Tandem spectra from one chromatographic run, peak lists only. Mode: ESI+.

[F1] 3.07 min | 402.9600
ABUNDANT (50-100%): m/z 385.1748
LESS ABUNDANT (15-50%): m/z 386.1783 387.9961 283.3353 384.2245 387.0861
LOW ABUNDANCE (0-15%): m/z 394.3052 284.2477 359.1100 325.0643 286.9282 341.1602 326.1895 282.0925 395.1963 265.1043 368.4052 375.2150 373.0174 347.2035 253.1800 344.9955 230.0229 360.2748 241.1697 247.1710 355.1381 277.2756 392.2901 333.0915 340.3134 305.3079 255.1966

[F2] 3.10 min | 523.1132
ABUNDANT (50-100%): m/z 505.1248
LESS ABUNDANT (15-50%): m/z 506.0754
LOW ABUNDANCE (0-15%): m/z 504.2610 201.0192 184.0466 202.1476 513.5483 514.3935 425.2822

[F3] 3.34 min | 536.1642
ABUNDANT (50-100%): m/z 299.0614 281.0508
LESS ABUNDANT (15-50%): m/z 149.0448 415.0359 344.9762
LOW ABUNDANCE (0-15%): m/z 359.0280 167.0553 221.0843 223.0635 341.0174 239.0947 520.9186 225.0428 326.9659

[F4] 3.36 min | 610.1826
ABUNDANT (50-100%): m/z 285.0091 355.0695
LESS ABUNDANT (15-50%): m/z 221.0840 299.0612 149.0447 239.0945 281.0506 400.9836
LOW ABUNDANCE (0-15%): m/z 344.9756 91.0574 167.0552 418.9945 268.9784 225.0420 415.0354 184.0725 266.9994 283.0277 359.0284 339.0335

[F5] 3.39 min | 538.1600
ABUNDANT (50-100%): m/z 184.0731 301.0585 299.0612
LESS ABUNDANT (15-50%): m/z 149.0447 417.0341 281.0508 283.0478 300.0619 521.9175 346.9735 282.0508 167.0552
LOW ABUNDANCE (0-15%): m/z 361.0252 151.0413 460.9508 344.9760 522.9167 345.9767 416.0356 221.0834 343.0161 415.0367 223.0646 225.0552 520.0215 397.2573 360.0289 239.0943 359.0269 150.0432 104.1068 520.9168 478.9630 169.0515 185.0768 328.9641

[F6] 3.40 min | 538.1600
ABUNDANT (50-100%): m/z 521.1875
LESS ABUNDANT (15-50%): m/z 505.1384 520.4116 184.0406
LOW ABUNDANCE (0-15%): m/z 283.0408 281.0309 519.4718 282.0159 397.2751 522.0717 504.2615 529.5534 503.5744

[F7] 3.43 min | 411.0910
ABUNDANT (50-100%): m/z 393.0853
LESS ABUNDANT (15-50%): m/z 394.1915 401.9779 369.1195
LOW ABUNDANCE (0-15%): m/z 132.9609 367.1454 375.2056 402.8575 365.2251 368.2671 355.1766 351.2646 407.2965 215.2078 404.7185 376.2370 381.2240 293.1228 395.2023 388.9451 389.7681 274.8958 350.2315 265.2941 205.2362 261.1847 299.2078 327.0447 257.1746 317.1550 243.0716 373.0757 325.8465 348.2412 189.0074 336.2248

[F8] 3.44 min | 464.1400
ABUNDANT (50-100%): m/z 404.9391
LESS ABUNDANT (15-50%): m/z 446.0021 306.0858 263.0456
LOW ABUNDANCE (0-15%): m/z 386.0346 406.4037 167.0597 243.2663 197.0852 312.3529 250.9632 201.9180

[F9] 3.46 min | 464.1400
ABUNDANT (50-100%): m/z 447.1413 446.1210
LESS ABUNDANT (15-50%): m/z 455.3513
LOW ABUNDANCE (0-15%): m/z 404.0770 429.0985 433.4146 420.2145 441.9681 428.1697 343.1835 418.3448 444.4968 184.1464 453.3637 424.5119 378.9399 419.2583 430.7265 386.2411 421.0387 436.3456 346.0264 306.1483 377.1230 449.1211 416.1426 364.0802

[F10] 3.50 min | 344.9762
ABUNDANT (50-100%): m/z 327.1307
LESS ABUNDANT (15-50%): m/z 326.1845 328.9791
LOW ABUNDANCE (0-15%): m/z 328.1409 242.1969 313.2572 315.0447 301.1972 203.0880 241.2101 309.1170 299.2394

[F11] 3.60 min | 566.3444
ABUNDANT (50-100%): m/z 184.0196 548.3364
LOW ABUNDANCE (0-15%): m/z 549.4346 506.2091 524.2383 557.9221 450.8509 468.1620 556.7987 385.3289 459.8797 184.8242 449.9679 522.2842 365.1919 448.6842 481.6957 505.2196 431.0078 407.3803 507.5266 552.3723 425.3038 530.3845 513.7274 531.2391 516.3644 503.3173 480.9761 441.4459 535.9572 445.6892

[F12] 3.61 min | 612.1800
ABUNDANT (50-100%): m/z 357.0669 355.0694
LESS ABUNDANT (15-50%): m/z 356.0700 285.0095 221.0839 287.0067 149.0447 299.0615 301.0580 239.0950
LOW ABUNDANCE (0-15%): m/z 281.0508 420.9942 402.9809 286.0094 417.0339 223.0815 283.0472 222.0850 167.0557 300.0596 184.0730 241.0903 91.0574 240.0932 346.9716 151.0414 415.0316 225.0424 416.0419 266.9955 401.9872 418.9966 150.0498 419.9906 187.8954

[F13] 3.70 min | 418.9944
ABUNDANT (50-100%): m/z 363.1598 400.9404
LESS ABUNDANT (15-50%): m/z 275.1080 293.1317 127.0899
LOW ABUNDANCE (0-15%): m/z 409.9188 383.2501 401.9250 149.0565 373.4506 403.0328 361.1212 302.2921 365.4278 359.1026 303.0323 300.9391 315.1873 333.9143 357.1818 376.0716 375.0588 396.8487 265.1725 404.7314 314.2767 184.1194 276.0261 316.3465 384.2189 116.1353 305.1427 367.4344 377.4458 325.0284

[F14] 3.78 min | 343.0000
ABUNDANT (50-100%): m/z 326.9576 325.1741 240.2456
LESS ABUNDANT (15-50%): m/z 243.0303 324.2605 326.1945
LOW ABUNDANCE (0-15%): m/z 313.0766 328.1588 299.1320 307.1458 298.1784 306.1927 227.1075 297.2869 269.1640 300.8834 258.9319 284.2601 231.0459 311.2474 145.0338 225.1483 199.1440

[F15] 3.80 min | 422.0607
ABUNDANT (50-100%): m/z 403.9951
LOW ABUNDANCE (0-15%): m/z 412.9863 385.9344 405.0179 387.0094 400.1638 377.7909 398.9757

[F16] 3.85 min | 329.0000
ABUNDANT (50-100%): m/z 252.9196
LESS ABUNDANT (15-50%): m/z 250.9752 311.1583
LOW ABUNDANCE (0-15%): m/z 174.9362 310.1581 176.9599 312.2108 320.3723 187.1379 269.1184 293.0892 285.1016 301.2366

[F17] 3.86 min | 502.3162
ABUNDANT (50-100%): m/z 133.0857
LESS ABUNDANT (15-50%): m/z 98.9189 96.9217 252.9900 118.0864 311.1313 297.1662

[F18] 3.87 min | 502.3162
ABUNDANT (50-100%): m/z 484.3380
LESS ABUNDANT (15-50%): m/z 494.0190 485.2509 493.1320 467.2456 458.0398 496.4172 481.2639 466.2753 459.2896 487.9265
LOW ABUNDANCE (0-15%): m/z 483.5057 491.2098 490.3820 479.8319 361.2660 472.9591 404.9707 385.9305 415.2289 387.1864 453.4460 281.1320 416.8744 471.8810 486.0345 320.3718 382.2977 339.0540 444.9836 407.7043 440.4078 311.1516 471.0042 352.3287 308.3016

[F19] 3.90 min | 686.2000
ABUNDANT (50-100%): m/z 431.0862
LESS ABUNDANT (15-50%): m/z 429.1439 430.0555 343.0098
LOW ABUNDANCE (0-15%): m/z 355.1171 357.1030 340.9910 669.3285 677.4055 651.0940 447.2191 356.1807 341.9929 668.3892 667.5693 653.1737 569.9608 674.6072 601.0565 550.3174 642.2393 558.7669 671.0018 675.4141 630.6052 601.7883 283.2458 491.0967

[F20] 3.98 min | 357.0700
ABUNDANT (50-100%): m/z 348.7490 339.1920
LESS ABUNDANT (15-50%): m/z 340.2062 269.0314 347.8873
LOW ABUNDANCE (0-15%): m/z 245.2636 327.0574 267.1404 286.9816 321.0659 341.0611 297.0373 315.1635 113.1223 328.2315 312.3264 296.2729 285.2267 254.1557 257.1665 322.2469 265.2011 300.2592 243.1385 133.1344 157.8739 268.1309

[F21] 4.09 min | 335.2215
ABUNDANT (50-100%): m/z 317.1551 326.6719
LESS ABUNDANT (15-50%): m/z 318.1938
LOW ABUNDANCE (0-15%): m/z 205.0832 223.1549 149.0341 232.9430 275.1460 291.2032 289.2688 299.1567 247.0962 253.1397 195.2330 249.7171 241.0698 173.2134 251.0803 273.0454 177.0923 300.1389 174.1878 206.1491 305.3726 202.1861 283.8913 229.1364 279.1324 276.8464 307.2440 260.2513 290.1200 243.1698 211.2638 220.9597 304.0128

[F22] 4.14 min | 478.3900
ABUNDANT (50-100%): m/z 461.2429
LESS ABUNDANT (15-50%): m/z 460.1732 466.8719
LOW ABUNDANCE (0-15%): m/z 470.1736 462.0231 448.2122 469.0519 434.3265 416.2169 443.2910 392.8094 442.2677 446.9875 427.2143 445.2474 429.9507 364.1237 373.3951 435.4850 394.0303 422.3760 450.4802 335.9906 438.8555 334.8238 457.7037 463.1862 393.4211 419.2071 331.2269 418.1890 425.2322 337.2840 417.3239 415.1962 293.0910

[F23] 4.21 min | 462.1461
ABUNDANT (50-100%): m/z 445.1435
LESS ABUNDANT (15-50%): m/z 444.2905
LOW ABUNDANCE (0-15%): m/z 453.1707 429.1055 403.1840 427.1410

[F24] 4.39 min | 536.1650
ABUNDANT (50-100%): m/z 299.0614 281.0509 149.0448
LESS ABUNDANT (15-50%): m/z 344.9762 167.0553
LOW ABUNDANCE (0-15%): m/z 359.0282 415.0359 221.0842 225.0427 223.0635 341.0173 239.0947 326.9653 91.0575 283.0298 520.9183

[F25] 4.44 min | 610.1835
ABUNDANT (50-100%): m/z 355.0697
LESS ABUNDANT (15-50%): m/z 285.0094 221.0843 299.0614
LOW ABUNDANCE (0-15%): m/z 239.0949 149.0447 281.0506 400.9836 415.0360 418.9950 344.9760 167.0553 91.0573 268.9799

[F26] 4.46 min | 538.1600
ABUNDANT (50-100%): m/z 301.0586 299.0611 149.0447 283.0482 417.0338 281.0508
LESS ABUNDANT (15-50%): m/z 300.0620 346.9733 282.0511 167.0552 151.0417 361.0257
LOW ABUNDANCE (0-15%): m/z 521.9172 344.9761 221.0844 416.0359 522.9151 223.0646 343.0149 345.9756 150.0431 415.0340 460.9500 169.0514 359.0245 360.0299 239.0950 184.0736 225.0581 91.0575 241.0892 478.9608 520.0255 224.0629 357.0651 180.8949

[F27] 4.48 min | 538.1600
ABUNDANT (50-100%): m/z 521.1381
LESS ABUNDANT (15-50%): m/z 505.1172
LOW ABUNDANCE (0-15%): m/z 520.3675 283.0140 281.0362 281.9851 526.3762 521.7850 519.4144 504.1824 529.0291

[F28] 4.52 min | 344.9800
ABUNDANT (50-100%): m/z 327.1578 328.1768
LOW ABUNDANCE (0-15%): m/z 326.1230 328.9789 301.0630 309.2972 315.0150 228.2318

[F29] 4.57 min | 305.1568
ABUNDANT (50-100%): m/z 213.1501 287.1505
LESS ABUNDANT (15-50%): m/z 214.0475
LOW ABUNDANCE (0-15%): m/z 288.0817 269.3156 259.3247 277.2040 191.0472 217.1880 106.1156 245.2114 189.1321 235.1738 199.1297 117.9805 211.1674 215.0606 273.2840 175.1006 233.1636 286.3164 151.0885 270.1786 139.1116 122.0035 247.1900 207.0895 274.7692 179.1682 229.0930 163.1901 227.1089 220.1611 197.1825 219.0142 225.2509

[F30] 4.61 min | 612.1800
ABUNDANT (50-100%): m/z 357.0667 355.0698
LESS ABUNDANT (15-50%): m/z 356.0699 221.0839 285.0092 287.0060 149.0447 299.0615 239.0950
LOW ABUNDANCE (0-15%): m/z 301.0582 420.9910 223.0807 286.0093 281.0505 402.9835 91.0574 417.0338 167.0545 283.0462 346.9729 300.0627 222.0835 241.0917 240.0975 282.0508 344.9774 418.9937 306.8544 415.0421 194.9756 184.0195 190.0262 323.9020 362.9855 576.9548

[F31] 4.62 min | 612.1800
ABUNDANT (50-100%): m/z 357.0774 355.0791
LESS ABUNDANT (15-50%): m/z 356.0767
LOW ABUNDANCE (0-15%): m/z 579.2141 595.3791 594.5448 373.2007 283.1262 281.0171 371.1609 372.2122 221.1082 282.0530 267.0745 223.1861 577.4089

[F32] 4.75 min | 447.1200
ABUNDANT (50-100%): m/z 431.1015
LESS ABUNDANT (15-50%): m/z 429.2638 430.3828
LOW ABUNDANCE (0-15%): m/z 437.9884 428.2718 343.0526 174.8300 438.9753 417.2651

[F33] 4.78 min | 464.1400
ABUNDANT (50-100%): m/z 322.8256 404.9389 184.0731
LESS ABUNDANT (15-50%): m/z 180.8952 445.9983 306.8529 233.1273 305.0591 108.1391 364.1253 308.6974 260.2885
LOW ABUNDANCE (0-15%): m/z 105.0491 214.2220 178.8448 367.1429 188.8915

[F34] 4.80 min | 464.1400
ABUNDANT (50-100%): m/z 447.1514 446.2444
LESS ABUNDANT (15-50%): m/z 453.0027 429.2250
LOW ABUNDANCE (0-15%): m/z 455.2306 420.2534 453.9554 448.3030 442.0056 339.3946 366.9152 404.3270 393.2590 458.7693 428.4344 458.1193 184.1084 434.1880 382.3311 418.2549 243.7289 335.2544 296.2856 343.9796 331.2128 323.2646 337.2625 445.4704 354.3327 359.1355 365.3427 403.4892 449.2680 411.3320 419.2701 320.1929

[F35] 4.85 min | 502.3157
ABUNDANT (50-100%): m/z 133.0858 324.8491
LESS ABUNDANT (15-50%): m/z 404.8053 485.1195 177.1133 361.2739
LOW ABUNDANCE (0-15%): m/z 121.0289 119.0866 291.2273 406.9374 142.0633 449.1065 127.0246 155.0421 115.0749 111.0458 349.0055 283.1925 283.2105

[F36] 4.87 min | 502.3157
ABUNDANT (50-100%): m/z 485.2511 484.2411
LESS ABUNDANT (15-50%): m/z 494.0233 404.7483 361.2363
LOW ABUNDANCE (0-15%): m/z 397.2209 467.2733 493.1821 221.1825 496.1578 466.2252 415.2392 458.0829 459.1221 132.9897 480.2719 353.2459 453.7998 229.7706 281.0253 472.0159 351.9816 442.3362 449.3242 177.1553 396.0498 461.0710 287.0995 439.7215 265.1359 289.2188 379.2593 453.1765 437.1519 332.7574 443.2492

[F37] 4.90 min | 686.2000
ABUNDANT (50-100%): m/z 431.0950
LESS ABUNDANT (15-50%): m/z 429.0735 430.0527 668.7420
LOW ABUNDANCE (0-15%): m/z 357.0906 341.0765 674.4927 355.0669 343.0681 644.5375 669.4628 356.0981 446.2809 642.3951 664.1238 282.0447 283.3078 553.4625 624.5072 281.1571 184.1044 360.9351 436.1289 588.4490 626.5123 507.7629 341.9899 371.2000

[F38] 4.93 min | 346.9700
ABUNDANT (50-100%): m/z 108.0444
LESS ABUNDANT (15-50%): m/z 329.0522
LOW ABUNDANCE (0-15%): m/z 259.0324 269.9786 266.9645 303.0232 139.0730 311.0418 239.0820 254.0456 112.0996 109.0479

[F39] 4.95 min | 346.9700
ABUNDANT (50-100%): m/z 329.1245
LESS ABUNDANT (15-50%): m/z 302.9289 328.3931
LOW ABUNDANCE (0-15%): m/z 330.2548 337.8491 107.9669 338.7174 221.1703 259.1779 253.1007 247.1493 331.0211 209.1221 317.2364 311.1508 312.3853 267.1321 207.0664 303.9402 305.2397 289.1565 287.2178 285.1234

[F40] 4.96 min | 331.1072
ABUNDANT (50-100%): m/z 108.0444
LESS ABUNDANT (15-50%): m/z 331.1056 98.9842
LOW ABUNDANCE (0-15%): m/z 238.0500 176.9892 151.0724 216.9915 118.0861 313.0207

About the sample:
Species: Homo sapiens
Mass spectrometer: LTQ Orbitrap Velos
Preparation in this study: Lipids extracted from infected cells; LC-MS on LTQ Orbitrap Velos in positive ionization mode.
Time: 72 h post-infection
Dose: MOI 5
Material: cells
Treatment: icSARS-CoV infection
Strain: 2B4
Method: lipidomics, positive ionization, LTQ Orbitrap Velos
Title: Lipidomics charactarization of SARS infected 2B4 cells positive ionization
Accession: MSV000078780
